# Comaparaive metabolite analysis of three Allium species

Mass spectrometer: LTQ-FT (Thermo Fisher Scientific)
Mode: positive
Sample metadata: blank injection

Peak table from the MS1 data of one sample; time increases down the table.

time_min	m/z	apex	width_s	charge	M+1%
41.96	315.089	7.2e4	42	-	-
41.99	235.181	5.5e5	11	1	13
41.99	609.272	2.4e5	18	-	-
42.16	317.090	1.1e5	21	1	14
42.16	611.287	6.7e4	385	-	-
42.19	315.096	1.1e5	26	-	-
42.31	391.109	8.1e4	23	1	21
42.34	315.093	9.9e5	30	1	10
42.37	235.181	5.4e5	26	1	11
42.37	463.131	4.2e5	48	-	-
42.37	316.093	2.2e5	14	-	-
42.37	390.112	1.6e5	34	-	-
42.37	236.184	7.6e4	23	-	-
42.52	610.275	7.3e4	25	-	-
42.55	235.181	6.3e5	21	1	13
42.55	469.354	7.6e4	40	1	36
42.60	235.181	5.4e5	7	-	-
42.66	609.272	2.7e5	32	-	-
42.66	464.131	1.3e5	53	-	-
42.90	629.194	2.6e5	201	-	-
42.93	613.166	1.4e5	218	-	-
42.93	391.109	9.0e4	23	-	-
42.98	630.192	2.0e5	217	-	-
42.98	236.184	8.9e4	40	-	-
43.01	464.131	1.3e5	23	-	-
43.07	611.169	3.8e5	231	1	43
43.10	628.185	7.7e4	121	-	-
43.13	235.181	5.5e5	11	-	-
43.16	628.195	5.9e5	220	-	-
43.16	463.131	4.9e5	18	-	-
43.16	390.112	1.6e5	60	-	-
43.16	465.128	9.6e4	84	-	-
43.22	642.211	2.1e5	183	1	29
43.22	377.041	8.7e4	215	-	-
43.28	469.354	6.8e4	54	-	-
43.36	235.181	5.5e5	7	1	17
43.36	540.614	8.8e4	445	-	-
43.39	593.159	1.2e5	217	1	12
43.42	315.093	7.2e4	14	-	-
43.45	464.131	1.3e5	30	-	-
